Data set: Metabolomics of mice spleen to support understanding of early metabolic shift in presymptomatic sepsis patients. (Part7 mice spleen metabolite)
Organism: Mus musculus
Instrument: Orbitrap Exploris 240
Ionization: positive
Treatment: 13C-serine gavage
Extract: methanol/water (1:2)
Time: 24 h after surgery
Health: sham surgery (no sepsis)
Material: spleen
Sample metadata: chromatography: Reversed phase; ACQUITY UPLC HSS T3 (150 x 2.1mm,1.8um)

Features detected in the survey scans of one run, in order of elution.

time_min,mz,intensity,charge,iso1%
7.18,955.490,2.0e5,-,-
7.18,211.133,1.9e5,-,-
7.19,621.393,5.4e5,-,-
7.19,701.401,5.3e5,-,-
7.19,805.684,5.1e5,-,-
7.19,805.432,3.3e5,2,151
7.20,228.150,3.5e5,-,-
7.20,726.429,2.9e5,-,-
7.22,782.423,5.8e5,3,122
7.22,643.407,3.6e5,-,-
7.22,847.600,1.9e5,-,-
7.22,215.128,1.4e5,-,-
7.23,331.142,9.6e5,-,-
7.23,273.167,5.1e5,-,-
7.23,233.115,3.4e5,-,-
7.23,117.091,3.1e5,-,-
7.23,665.921,2.9e5,-,-
7.23,207.159,2.8e5,-,-
7.23,116.986,1.7e5,-,-
7.24,177.112,1.3e6,-,-
7.24,103.039,1.3e6,-,-
7.24,809.916,5.0e5,2,117
7.24,121.050,4.9e5,-,-
7.24,101.060,3.9e5,-,-
7.24,235.154,1.9e5,-,-
7.24,131.107,1.8e5,-,-
7.24,180.102,1.5e5,-,-
7.25,155.047,1.2e6,-,-
7.25,199.094,8.5e5,-,-
7.25,127.015,5.0e5,-,-
7.25,181.122,1.6e5,-,-
7.26,664.030,6.8e5,3,121
7.26,873.956,3.0e5,-,-
7.27,635.411,1.2e6,-,-
7.27,88.022,1.1e6,-,-
7.27,179.107,1.0e6,-,-
7.27,179.961,5.8e5,-,-
7.27,133.065,3.5e5,-,-
7.27,181.071,2.8e5,-,-
7.27,163.060,2.7e5,-,-
7.27,193.122,2.7e5,-,-
7.27,189.037,2.4e5,-,-
7.27,245.100,1.4e5,-,-
7.27,225.148,1.4e5,-,-
7.28,651.872,1.6e6,2,73
7.28,211.094,9.4e5,-,-
7.28,151.112,8.2e5,-,-
7.28,223.130,7.0e5,-,-
7.28,189.112,5.5e5,-,-
7.28,202.144,5.3e5,-,-
7.28,133.101,5.0e5,-,-
7.28,171.102,4.6e5,-,-
7.28,93.070,4.3e5,-,-
7.28,183.102,3.9e5,-,-
7.28,123.117,3.6e5,-,-
7.28,834.688,3.2e5,-,-
7.28,142.123,2.5e5,-,-
7.28,168.138,2.1e5,-,-
7.28,776.410,2.1e5,-,-
7.28,744.387,2.1e5,-,-
7.28,200.128,1.4e5,-,-
7.29,658.879,7.1e5,-,-
7.29,725.714,6.4e5,3,70
7.29,203.128,5.1e5,-,-
7.29,225.043,4.9e5,-,-
7.29,125.096,1.9e5,-,-
7.30,756.577,7.6e5,3,75
7.30,756.744,6.7e5,3,79
7.30,648.638,4.4e5,-,-
7.30,204.105,3.7e5,-,-
7.30,195.138,3.1e5,-,-
7.30,649.068,2.7e5,-,-
7.30,907.888,2.3e5,-,-
7.32,227.125,1.6e6,-,-
7.32,172.133,1.5e6,-,-
7.32,185.115,1.1e6,-,-
7.32,155.107,7.8e5,-,-
7.32,195.099,5.8e5,-,-
7.32,83.086,5.3e5,-,-
7.32,173.117,4.2e5,-,-
7.32,109.101,4.2e5,-,-
7.32,154.123,3.1e5,-,-
7.32,137.096,1.7e5,-,-
7.32,81.070,1.5e5,-,-
7.34,213.160,5.0e5,-,-
7.34,287.222,1.8e5,-,-
7.35,844.122,5.2e5,-,-
7.35,213.149,3.2e5,-,-
7.35,844.455,2.4e5,-,-
7.35,382.837,1.4e5,-,-
7.36,764.028,5.9e5,-,-
7.36,314.850,2.2e5,-,-
7.37,198.149,9.9e5,-,-
7.37,776.080,4.8e5,-,-
7.37,775.914,3.9e5,-,-
7.37,665.214,3.5e5,-,-
7.37,236.907,2.2e5,-,-
7.38,177.127,9.3e5,-,-
7.38,186.149,6.0e5,-,-
7.38,780.404,3.3e5,-,-
7.39,207.159,1.1e6,-,-
7.39,183.138,1.1e6,-,-
7.39,201.149,6.1e5,-,-
7.39,165.127,4.9e5,-,-
7.39,85.065,4.0e5,-,-
7.39,90.977,2.7e5,-,-
7.40,95.085,1.0e6,-,-
7.41,818.194,1.5e6,-,-
7.41,654.757,1.4e6,-,-
7.41,818.447,1.4e6,-,-
7.41,655.158,1.1e6,-,-
7.42,828.227,1.4e6,-,-
7.42,796.718,1.3e6,-,-
7.42,828.949,1.3e6,-,-
7.42,796.295,1.3e6,-,-
7.42,828.348,1.2e6,-,-
7.42,766.841,1.2e6,3,96
7.42,739.596,1.0e6,-,-
7.42,828.627,7.4e5,-,-
7.42,798.332,5.9e5,-,-
7.42,739.848,5.7e5,-,-
7.44,739.704,1.6e6,-,-
7.44,766.914,1.6e6,-,-
7.44,828.426,1.6e6,1,42
7.44,739.777,1.6e6,-,-
7.44,862.694,1.4e6,-,-
7.44,355.137,1.3e6,-,-
7.44,862.737,1.3e6,-,-
7.44,796.333,1.2e6,-,-
7.44,900.159,1.1e6,-,-
7.44,739.632,1.1e6,-,-
7.44,768.949,8.4e5,-,-
7.44,900.246,8.1e5,-,-
7.44,767.803,8.1e5,-,-
7.44,862.819,7.7e5,-,-
7.44,798.450,6.0e5,-,-
7.45,739.668,1.7e6,-,-
7.45,767.138,1.3e6,-,-
7.45,739.739,1.2e6,-,-
7.45,767.211,1.1e6,-,-
7.45,796.256,1.0e6,1,68
7.45,862.779,1.0e6,-,-
7.45,828.545,9.3e5,-,-
7.45,862.653,9.2e5,-,-
7.45,820.435,8.6e5,-,-
7.45,900.289,7.2e5,-,-
7.45,829.922,5.7e5,2,152
7.45,795.216,5.0e5,-,-
7.45,768.871,4.7e5,-,-
7.46,796.643,1.6e6,-,-
7.46,543.462,1.5e6,3,54
7.46,543.629,1.5e6,-,-
7.46,830.667,5.0e5,-,-
7.47,942.515,1.6e6,-,-
7.47,942.847,1.3e6,-,-
7.47,606.086,1.2e6,-,-
7.47,645.034,1.2e6,-,-
7.47,773.838,6.2e5,-,-
7.48,309.227,1.2e6,-,-
7.49,646.362,8.5e5,-,-
7.49,167.107,4.4e5,-,-
7.50,716.863,1.7e6,2,103
7.50,717.114,1.6e6,2,65
7.50,78.155,1.5e6,-,-
7.50,202.078,1.5e6,-,-
7.50,963.543,1.2e6,-,-
7.50,78.238,1.2e6,-,-
7.50,775.431,1.1e6,-,-
7.50,775.231,1.0e6,-,-
7.50,775.633,9.9e5,-,-
7.50,945.505,9.0e5,-,-
7.50,963.795,8.7e5,-,-
7.50,550.885,5.6e5,-,-
7.50,722.860,5.5e5,-,-
7.51,708.878,1.3e6,2,132
7.51,965.746,9.9e5,-,-
7.51,955.480,7.3e5,-,-
7.51,945.837,6.9e5,-,-
7.52,965.493,6.4e5,2,157
7.52,293.196,5.5e5,-,-
7.55,88.022,5.1e5,-,-
7.55,211.133,2.0e5,-,-
7.56,212.164,1.3e6,-,-
7.57,236.072,1.4e6,-,-
7.57,158.027,1.3e6,-,-
7.58,197.151,7.7e5,-,-
7.58,109.065,5.5e5,-,-
7.58,392.233,5.0e5,-,-
7.58,83.085,4.9e5,-,-
7.58,315.134,4.4e5,-,-
7.58,151.112,3.8e5,-,-
7.59,347.170,1.1e6,-,-
7.59,891.488,9.4e5,-,-
7.59,268.188,8.2e5,-,-
7.59,236.162,7.4e5,-,-
7.59,891.823,5.4e5,-,-
7.59,227.127,2.8e5,-,-
7.59,179.143,2.7e5,-,-
7.59,259.202,2.0e5,-,-
7.59,183.078,1.6e5,-,-
